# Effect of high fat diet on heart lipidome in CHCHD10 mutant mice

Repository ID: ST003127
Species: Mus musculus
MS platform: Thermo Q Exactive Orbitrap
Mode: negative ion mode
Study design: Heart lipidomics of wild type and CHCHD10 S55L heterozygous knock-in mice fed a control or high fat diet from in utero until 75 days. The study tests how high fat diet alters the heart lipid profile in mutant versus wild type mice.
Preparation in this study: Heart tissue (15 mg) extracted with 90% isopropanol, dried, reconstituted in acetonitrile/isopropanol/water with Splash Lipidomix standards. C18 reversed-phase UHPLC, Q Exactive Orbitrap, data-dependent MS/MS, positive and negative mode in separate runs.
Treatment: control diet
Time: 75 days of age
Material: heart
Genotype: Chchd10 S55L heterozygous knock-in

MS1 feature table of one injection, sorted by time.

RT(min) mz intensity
27.40 571.8695 4.5e4
27.40 716.8434 4.5e4
27.40 705.9447 4.2e4
27.42 792.8617 4.1e5
27.42 860.8494 2.9e5
27.42 249.9785 2.3e5
27.42 928.8374 2.1e5
27.42 235.9263 2.1e5
27.42 646.8581 1.3e5
27.42 996.8245 1.3e5
27.42 439.8891 1.1e5
27.42 507.8766 1.0e5
27.42 643.8514 1.0e5
27.42 371.9014 9.9e4
27.42 877.8383 9.6e4
27.42 825.8261 9.3e4
27.42 575.8641 9.1e4
27.42 1064.8133 6.4e4
27.42 779.8270 6.2e4
27.42 918.8102 5.8e4
27.42 233.9309 5.5e4
27.42 1013.8156 4.9e4
27.42 580.8672 4.6e4
27.42 753.8263 4.3e4
27.42 594.8442 4.3e4
27.44 536.8851 4.2e5
27.44 672.8607 3.7e5
27.44 740.8481 3.3e5
27.44 808.8357 2.8e5
27.44 876.8238 2.0e5
27.44 944.8118 1.4e5
27.44 1012.7997 9.6e4
27.44 514.8940 9.2e4
27.44 757.8387 8.8e4
27.44 553.8756 8.4e4
27.44 689.8513 8.1e4
27.44 582.8817 7.9e4
27.44 892.7992 7.8e4
27.44 265.9510 7.0e4
27.44 711.8390 6.7e4
27.44 730.8199 6.4e4
27.44 1080.7874 6.2e4
27.44 396.8915 6.1e4
27.44 650.8688 5.8e4
27.44 893.8139 5.5e4
27.44 617.8523 4.9e4
27.44 606.8707 4.6e4
27.44 685.8403 4.3e4
27.44 1002.7751 4.2e4
27.44 1028.7755 4.2e4
27.44 668.8416 4.1e4
27.46 604.8728 4.9e5
27.46 468.8974 2.6e5
27.46 400.9098 1.3e5
27.46 688.8347 1.2e5
27.46 756.8219 1.1e5
27.46 620.8468 1.0e5
27.46 332.9225 9.0e4
27.46 824.8094 8.7e4
27.46 621.8638 8.6e4
27.46 850.8211 8.4e4
27.46 552.8590 7.5e4
27.46 866.8012 7.2e4
27.46 378.9191 7.0e4
27.46 798.8121 6.8e4
27.46 960.7870 6.1e4
27.46 446.9067 5.8e4
27.46 834.8488 5.1e4
27.46 662.8374 4.8e4
27.46 485.8880 4.8e4
27.46 484.8716 4.7e4
27.46 934.7883 4.7e4
27.48 698.8742 5.9e4
27.48 766.8601 5.6e4
27.48 630.8875 5.3e4
27.48 692.8571 5.0e4
27.48 242.9437 4.5e4
27.50 624.8694 6.9e4
27.50 730.8339 6.6e4
27.50 526.8697 5.8e4
27.50 556.8816 4.6e4
27.50 814.7892 4.4e4
27.50 882.7778 4.2e4
27.52 322.9049 5.8e4
27.52 594.8574 5.1e4
27.52 458.8805 5.1e4
27.52 254.9174 4.8e4
27.52 390.8919 4.8e4
27.54 804.5772 5.7e5
27.54 790.5408 3.9e5
27.54 766.5409 3.6e5
27.54 747.5198 3.2e5
27.54 592.5298 3.1e5
27.54 609.5585 2.9e5
27.54 575.5395 2.7e5
27.54 826.5626 2.6e5
27.54 626.5491 2.5e5
27.54 746.5149 2.5e5
27.54 742.5411 2.3e5
27.54 725.5143 2.2e5
27.54 764.5249 2.2e5
27.54 598.5178 2.2e5
27.54 581.5275 2.1e5
27.54 878.5940 2.0e5
27.54 852.5774 1.7e5
27.54 709.6116 1.5e5
27.54 861.5500 1.5e5
27.54 714.5093 1.4e5
27.54 740.5248 1.4e5
27.54 683.5959 1.3e5
27.54 738.5100 1.3e5
27.54 655.5634 1.3e5
27.54 778.5626 1.2e5
27.54 762.5095 1.2e5
27.54 898.5815 1.2e5
27.54 788.5233 1.2e5
27.54 692.6216 1.1e5
27.54 834.5302 8.3e4
27.54 352.8540 7.9e4
27.54 681.5804 7.3e4
27.54 774.5447 7.0e4
27.54 666.6061 6.4e4
27.54 773.5379 6.0e4
27.54 637.5905 5.9e4
27.54 922.5819 5.4e4
27.54 896.5651 5.3e4
27.54 966.5683 5.2e4
27.54 747.5678 5.2e4
27.54 810.5304 4.8e4
27.54 711.6266 4.5e4
27.54 722.5150 4.3e4
27.67 850.5628 4.6e4
27.71 310.9317 4.4e4
27.73 354.0621 7.7e4
27.75 346.0565 5.9e4
27.79 347.0406 1.2e5
28.61 414.8906 5.5e4
28.78 242.9439 7.1e4
28.85 476.8611 5.5e4
28.85 434.8728 5.5e4
28.95 321.9048 5.2e4
28.97 304.9147 2.5e5
